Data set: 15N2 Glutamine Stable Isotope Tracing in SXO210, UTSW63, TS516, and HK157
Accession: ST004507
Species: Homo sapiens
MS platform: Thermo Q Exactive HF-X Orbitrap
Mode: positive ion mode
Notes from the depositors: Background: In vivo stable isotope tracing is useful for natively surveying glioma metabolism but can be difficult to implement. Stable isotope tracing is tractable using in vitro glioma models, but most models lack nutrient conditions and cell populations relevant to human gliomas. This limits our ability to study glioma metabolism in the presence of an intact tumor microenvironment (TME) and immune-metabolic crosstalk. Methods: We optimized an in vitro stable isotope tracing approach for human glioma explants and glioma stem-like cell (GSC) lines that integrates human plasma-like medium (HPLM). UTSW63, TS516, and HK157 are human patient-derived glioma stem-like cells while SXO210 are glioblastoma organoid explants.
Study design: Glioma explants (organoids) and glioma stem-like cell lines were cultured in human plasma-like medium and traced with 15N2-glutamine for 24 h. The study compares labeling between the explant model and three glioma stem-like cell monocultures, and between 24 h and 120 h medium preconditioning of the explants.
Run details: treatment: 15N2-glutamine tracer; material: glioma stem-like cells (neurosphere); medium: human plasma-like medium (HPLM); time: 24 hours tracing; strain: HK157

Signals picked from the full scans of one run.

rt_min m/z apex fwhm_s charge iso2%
4.71 277.190 3.8e4 25 - -
4.71 211.136 3.1e4 33 - -
4.71 306.071 2.5e4 8 - -
4.71 231.069 2.5e4 12 - -
4.71 499.071 2.2e4 13 - -
4.71 222.133 2.2e4 5 - -
4.73 121.039 3.3e5 8 - -
4.73 140.037 2.6e5 6 - -
4.73 266.079 1.9e5 9 - -
4.73 80.948 1.2e5 146 - -
4.73 125.071 4.6e4 34 - -
4.73 182.190 3.9e4 13 - -
4.73 76.076 3.5e4 46 - -
4.73 606.368 3.4e4 9 - -
4.73 179.125 2.7e4 34 - -
4.73 93.044 2.6e4 6 - -
4.73 322.045 2.4e4 9 - -
4.74 282.053 2.9e5 7 - -
4.74 280.168 1.5e5 8 1 -
4.74 298.026 8.1e4 11 - -
4.74 237.115 4.0e4 13 - -
4.74 367.030 3.0e4 7 - -
4.74 268.132 2.8e4 7 - -
4.76 212.175 1.1e5 42 - -
4.76 126.066 9.4e4 9 - -
4.76 248.034 5.5e4 13 - -
4.76 232.060 5.3e4 11 - -
4.76 263.110 5.2e4 7 - -
4.76 150.076 3.7e4 16 - -
4.76 276.180 2.5e4 8 - -
4.76 270.015 2.5e4 13 - -
4.78 222.054 5.2e4 11 - -
4.78 251.054 4.5e4 68 - -
4.78 474.152 3.1e4 6 - -
4.78 117.066 2.9e4 9 - -
4.78 150.026 2.5e4 15 - -
4.80 157.108 1.1e5 39 - -
4.80 142.116 4.0e4 25 - -
4.80 550.159 3.4e4 7 - -
4.80 126.091 2.3e4 26 - -
4.80 96.063 2.2e4 15 - -
4.82 275.074 2.8e5 9 1 -
4.82 157.169 2.1e5 96 1 -
4.82 528.178 3.2e4 11 - -
4.82 338.020 2.2e4 13 - -
4.84 353.115 5.5e4 11 - -
4.84 252.048 3.3e4 15 - -
4.84 212.101 3.0e4 19 - -
4.84 566.134 2.8e4 8 - -
4.88 109.076 3.0e4 54 - -
4.90 306.973 5.4e4 45 - -
4.90 102.066 2.9e4 8 - -
4.90 336.846 2.8e4 38 - -
4.90 262.863 2.5e4 15 - -
4.92 320.872 4.8e4 83 - -
4.92 138.042 4.1e4 11 - -
4.92 297.081 2.1e4 16 - -
4.94 132.102 3.1e5 7 - -
4.94 130.162 5.1e4 18 - -
4.94 130.186 4.0e4 16 - -
4.94 153.138 3.4e4 12 - -
4.94 139.039 2.7e4 9 - -
4.94 628.379 2.5e4 21 - -
4.96 159.027 2.0e5 8 - -
4.96 322.909 3.3e4 29 - -
4.96 130.155 3.1e4 16 - -
4.96 211.055 2.5e4 11 - -
4.96 94.065 2.2e4 21 - -
4.98 175.001 1.3e5 7 - -
4.98 205.047 1.3e5 8 - -
4.98 100.021 5.9e4 7 - -
4.98 252.048 3.3e4 22 - -
4.98 167.091 2.6e4 8 - -
4.98 205.964 2.3e4 5 - -
4.98 365.206 2.2e4 25 - -
5.00 95.060 2.3e5 97 - -
5.00 338.883 4.2e4 64 - -
5.02 149.059 2.4e4 30 - -
5.06 139.122 8.3e4 48 - -
5.06 292.035 3.0e4 8 - -
5.08 124.039 3.2e4 28 - -
5.08 146.154 2.7e4 7 - -
5.08 127.123 2.6e4 20 - -
5.08 373.097 2.2e4 56 - -
5.10 209.101 3.7e4 8 - -
5.10 247.057 3.2e4 7 - -
5.12 210.133 3.3e5 33 1 -
5.12 231.083 1.4e5 7 - -
5.12 275.025 1.2e5 47 - -
5.12 290.999 1.0e5 84 - -
5.12 241.154 7.1e4 9 - -
5.14 88.050 3.2e5 122 1 -
5.14 265.138 9.1e4 12 - -
5.14 115.086 6.6e4 8 - -
5.14 304.898 5.0e4 32 - -
5.14 72.044 2.6e4 35 - -
5.14 229.154 2.3e4 9 - -
5.14 232.060 2.2e4 39 - -
5.16 279.083 9.8e4 9 - -
5.16 311.133 2.1e4 40 - -
5.18 241.127 1.1e5 9 - -
5.19 148.096 9.8e4 8 - -
5.19 199.163 5.4e4 18 - -
5.21 159.112 2.5e4 47 - -
5.21 162.076 2.4e4 8 - -
5.21 348.905 2.1e4 29 - -
5.23 423.204 3.2e4 11 - -
5.23 235.128 2.3e4 7 - -
5.25 179.063 2.7e4 16 - -
5.25 222.148 2.5e4 9 - -
5.25 267.050 2.5e4 8 - -
5.27 113.047 2.2e5 12 - -
5.27 250.079 1.9e5 9 1 -
5.27 132.987 4.4e4 6 - -
5.27 286.150 4.1e4 9 - -
5.27 196.094 4.0e4 7 - -
5.27 112.072 3.8e4 12 - -
5.27 297.007 2.5e4 46 - -
5.27 156.102 2.3e4 15 - -
5.27 251.123 2.1e4 11 - -
5.29 113.047 1.9e5 7 - -
5.29 228.097 1.5e5 9 1 -
5.29 118.064 2.2e4 12 - -
5.31 266.053 2.1e5 9 1 -
5.31 115.041 3.6e4 9 - -
5.31 144.102 3.0e4 9 - -
5.33 157.136 3.3e4 8 - -
5.33 353.120 3.1e4 9 - -
5.33 239.148 2.9e4 13 - -
5.33 212.032 2.6e4 35 - -
5.35 236.164 2.3e4 11 - -
5.37 337.145 1.7e5 8 1 -
5.37 315.163 5.7e4 9 - -
5.37 228.006 3.0e4 59 - -
5.37 335.868 2.8e4 23 - -
5.37 324.823 2.3e4 28 - -
5.39 125.107 1.1e5 26 1 -
5.39 74.097 6.0e4 9 - -
5.39 312.981 3.8e4 19 - -
5.39 130.122 2.8e4 26 - -
5.39 163.933 2.8e4 22 - -
5.39 158.130 2.5e4 7 - -
5.39 144.931 2.1e4 9 - -
5.41 164.091 6.6e4 11 - -
5.41 146.081 4.4e4 11 - -
5.41 276.879 2.7e4 6 - -
5.41 341.017 2.4e4 11 - -
5.43 165.086 1.0e5 8 - -
5.43 213.123 6.9e4 18 - -
5.43 185.147 3.8e4 19 - -
5.43 170.169 3.5e4 22 - -
5.43 282.887 2.2e4 35 - -
5.45 127.072 8.1e4 11 - -
5.45 146.117 4.5e4 18 - -
5.45 134.081 2.5e4 9 - -
5.45 322.076 2.3e4 53 - -
5.45 187.068 2.3e4 6 - -
5.45 282.896 2.2e4 15 - -
5.47 129.065 4.2e4 11 - -
5.47 262.977 2.3e4 14 - -
5.49 158.153 3.2e5 22 1 -
5.51 170.132 7.6e4 12 - -
5.51 134.027 6.9e4 7 - -
5.51 88.021 5.0e4 9 - -
5.51 262.164 2.7e4 6 - -
5.53 118.065 9.0e4 7 - -
5.53 84.081 5.1e4 28 - -
5.53 131.049 4.1e4 7 - -
5.53 186.034 2.9e4 27 - -
5.53 308.026 2.4e4 5 - -
5.55 226.023 1.3e5 9 - -
5.55 241.997 5.0e4 8 - -
5.55 149.059 4.4e4 9 - -
5.55 107.049 3.6e4 9 - -
5.55 266.016 3.5e4 7 - -
5.55 411.182 2.9e4 7 - -
5.55 144.930 2.5e4 9 - -
5.57 210.049 2.7e5 9 - -
5.57 106.086 7.3e4 11 - -
5.57 331.987 4.0e4 6 - -
5.57 144.080 2.8e4 5 - -
5.59 250.891 1.3e5 33 - -
5.59 76.075 5.3e4 39 - -
5.59 372.829 3.8e4 19 - -
5.59 269.897 3.2e4 4 - -
5.59 136.112 2.2e4 5 - -
5.60 176.875 1.7e5 39 - -
5.60 306.857 5.9e4 28 - -
5.60 80.954 4.5e4 40 - -
5.60 242.078 4.3e4 8 - -
5.60 356.855 3.8e4 20 - -
5.60 179.907 3.7e4 32 - -
5.60 389.200 2.6e4 8 - -
5.62 143.117 1.8e5 19 1 -
5.62 162.899 1.6e5 39 - -
5.62 137.045 1.6e5 10 - -
5.62 118.093 1.4e5 3 - -
5.62 184.919 1.2e5 37 - -
5.62 168.945 7.2e4 22 - -
5.62 123.079 5.9e4 17 - -
5.62 202.143 5.8e4 6 - -
5.62 169.133 5.6e4 22 - -
5.62 124.024 4.2e4 5 - -
5.62 118.109 4.1e4 8 - -
5.62 314.146 3.9e4 9 - -
5.62 201.071 3.3e4 5 - -
5.62 102.034 2.7e4 12 - -
5.62 113.071 2.6e4 50 - -
5.64 119.083 1.0e5 9 - -
5.64 307.042 1.0e5 8 - -
5.64 291.069 1.0e5 8 - -
5.64 171.125 7.7e4 15 - -
5.64 205.120 6.2e4 8 - -
5.64 96.927 6.1e4 21 - -
5.64 282.839 5.8e4 20 - -
5.64 372.100 4.1e4 30 - -
5.64 348.868 3.9e4 7 - -
5.64 130.086 3.6e4 17 - -
5.64 172.134 2.8e4 15 - -
5.64 318.947 2.7e4 15 - -
5.64 308.040 2.6e4 8 - -
5.66 177.134 1.3e5 6 - -
5.66 224.846 1.2e5 12 - -
5.66 200.893 1.2e5 27 - -
5.66 226.104 9.5e4 7 - -
5.66 290.883 7.2e4 15 - -
5.66 166.054 6.2e4 8 - -
5.66 114.055 4.8e4 9 - -
5.66 266.922 4.4e4 15 - -
5.66 216.867 4.2e4 26 - -
5.66 144.101 4.0e4 10 - -
5.66 225.042 4.0e4 15 - -
5.66 139.039 3.9e4 8 - -
5.66 448.115 3.9e4 17 - -
5.66 138.938 3.8e4 12 - -
5.66 244.932 3.7e4 16 - -
5.66 456.124 3.7e4 10 - -
5.66 77.622 3.6e4 10 - -
5.66 388.803 3.5e4 12 - -
5.66 274.909 2.9e4 20 - -
5.66 432.084 2.9e4 8 - -
5.66 223.081 2.9e4 14 - -
5.66 373.097 2.9e4 20 - -
5.66 150.026 2.8e4 12 - -
5.66 144.895 2.6e4 40 - -
5.66 170.135 2.5e4 7 - -
5.66 124.087 2.3e4 19 - -
5.68 87.093 2.8e5 8 - -
5.68 115.123 2.4e5 14 - -
5.68 146.925 1.2e5 41 - -
5.68 290.085 9.0e4 9 - -
5.68 138.042 7.1e4 7 - -
5.68 170.170 7.1e4 16 - -
5.68 178.873 6.7e4 10 - -
5.68 357.087 6.5e4 10 - -
5.68 192.039 5.7e4 7 - -
5.68 316.079 5.3e4 16 - -
5.68 131.162 3.0e4 9 - -
5.70 152.056 2.1e5 10 - -
5.70 224.844 1.2e5 15 - -
5.70 306.059 1.1e5 10 - -
5.70 170.087 7.2e4 27 - -
5.70 268.103 7.2e4 8 - -
5.70 192.110 6.3e4 16 - -
5.70 379.069 5.1e4 8 - -
5.70 300.859 4.3e4 10 - -
5.70 170.123 3.6e4 10 - -
5.70 202.107 3.4e4 7 - -
5.70 202.892 2.8e4 9 - -
5.70 144.065 2.4e4 21 - -
5.70 332.894 2.2e4 16 - -
5.72 242.099 1.9e5 7 - -
5.72 280.055 9.1e4 6 - -
5.72 234.917 5.9e4 14 - -
5.72 170.096 5.0e4 48 - -
5.72 260.906 4.2e4 19 - -
5.72 94.065 2.7e4 12 - -
5.72 74.108 2.4e4 11 - -
5.74 266.865 1.3e5 30 - -
5.74 117.102 8.1e4 18 - -
5.74 118.064 7.9e4 15 - -
5.74 360.361 2.5e4 8 - -
5.74 204.044 2.4e4 32 - -
5.76 264.081 7.8e4 7 - -
5.76 254.047 2.7e4 6 - -
5.76 324.823 2.6e4 7 - -
5.78 262.981 6.6e4 20 - -
5.78 245.095 5.9e4 8 - -
5.78 348.868 3.8e4 4 - -
5.78 322.831 3.7e4 25 - -
5.78 267.077 3.7e4 6 - -
5.78 149.059 2.4e4 11 - -
5.80 269.098 3.4e4 12 - -
5.80 311.907 2.2e4 6 - -
5.82 194.117 1.1e5 15 - -
5.82 367.816 2.8e4 12 - -
5.82 181.993 2.1e4 8 - -
5.84 176.029 2.4e4 5 - -
5.84 178.122 2.3e4 16 - -
5.86 164.091 5.9e4 9 - -
5.86 353.115 4.2e4 7 - -
5.86 285.870 3.9e4 19 - -
5.86 170.171 2.6e4 12 - -
5.86 386.821 2.4e4 13 - -
5.88 133.105 7.1e4 8 - -
5.88 354.874 3.4e4 9 - -
5.88 187.057 3.3e4 7 - -
5.88 370.848 3.0e4 14 - -
5.88 415.832 2.8e4 7 - -
5.88 435.978 2.4e4 6 - -
5.88 125.071 2.4e4 18 - -
5.88 327.880 2.3e4 37 - -
5.88 195.122 2.2e4 15 - -
5.90 319.053 4.7e4 16 - -
5.90 89.115 2.3e4 20 - -
5.90 367.827 2.2e4 7 - -
5.90 72.044 2.1e4 20 - -
5.92 208.918 3.0e5 7 - -
5.92 293.894 2.4e5 7 - -
5.92 309.868 2.4e5 7 - -
5.92 133.098 2.3e5 8 - -
5.92 394.846 1.6e5 6 - -
5.92 224.891 1.5e5 7 - -
5.92 192.944 1.5e5 7 - -
5.92 248.148 1.4e5 8 - -
5.92 378.872 1.4e5 7 - -
5.92 87.093 1.3e5 8 - -
5.92 157.108 1.1e5 26 - -
5.92 277.921 9.1e4 7 - -
5.92 325.842 8.7e4 7 - -
5.92 410.819 8.3e4 7 - -
5.92 479.823 8.3e4 6 - -
5.92 495.797 7.7e4 5 - -
5.92 248.910 7.4e4 9 - -
5.92 184.002 7.2e4 9 - -
5.92 463.849 5.9e4 6 - -
5.92 240.865 5.4e4 8 - -
5.92 362.898 5.1e4 6 - -
5.92 333.887 4.5e4 9 - -
5.92 335.027 4.3e4 9 - -
5.92 564.800 4.2e4 5 - -
5.92 580.774 4.1e4 5 - -
5.92 420.004 4.0e4 8 - -
5.92 225.029 3.4e4 9 - -
5.92 168.025 3.4e4 7 - -
5.92 125.939 3.2e4 11 - -
5.92 404.030 3.0e4 6 - -
5.92 434.838 3.0e4 7 - -
5.92 396.844 2.8e4 6 - -
5.92 351.853 2.8e4 7 - -
5.92 180.108 2.5e4 7 - -
5.94 104.107 1.4e5 35 - -
5.94 141.912 6.4e4 9 - -
5.94 349.861 5.0e4 8 - -
5.94 264.884 4.4e4 11 - -
5.94 232.936 4.3e4 9 - -
5.94 266.876 3.5e4 9 - -
5.94 330.855 3.5e4 11 - -
5.94 314.881 3.5e4 7 - -
5.94 290.920 3.2e4 12 - -
5.94 311.867 3.1e4 5 - -
5.94 365.835 2.7e4 8 - -
5.94 274.946 2.7e4 9 - -
5.94 431.806 2.5e4 7 - -
5.94 181.899 2.3e4 11 - -
5.94 147.959 2.2e4 12 - -
5.96 163.933 6.1e4 16 - -
5.96 139.097 5.6e4 13 - -
5.96 205.943 4.7e4 14 - -
5.96 148.993 3.9e4 8 - -
5.96 85.039 3.4e4 9 - -
5.96 399.858 3.0e4 11 - -
5.96 138.055 2.6e4 11 - -
5.96 282.850 2.5e4 8 - -
5.96 93.021 2.5e4 18 - -
5.96 281.929 2.2e4 11 - -
5.98 269.897 4.7e4 16 - -
5.98 189.969 4.2e4 16 - -
5.98 127.050 3.1e4 8 - -
5.98 265.955 2.5e4 13 - -
5.99 184.919 1.1e5 5 - -
5.99 245.935 4.1e4 9 - -
5.99 351.842 4.1e4 7 - -
5.99 96.044 3.3e4 37 - -
5.99 311.906 2.9e4 5 - -
5.99 163.073 2.2e4 14 - -
6.03 101.107 9.0e4 25 - -
6.03 253.923 2.5e4 21 - -
6.05 224.112 4.9e4 8 - -
6.05 266.074 3.8e4 8 - -
6.05 118.065 2.7e4 13 - -
6.05 282.048 2.4e4 8 - -
6.07 200.175 4.4e4 11 - -
6.07 111.039 2.6e4 9 - -
6.07 244.092 2.5e4 7 - -
6.07 144.960 2.5e4 16 - -
6.07 89.079 2.4e4 18 - -
6.09 176.875 1.8e5 16 - -
6.09 260.906 4.7e4 13 - -
6.09 139.111 2.7e4 46 - -
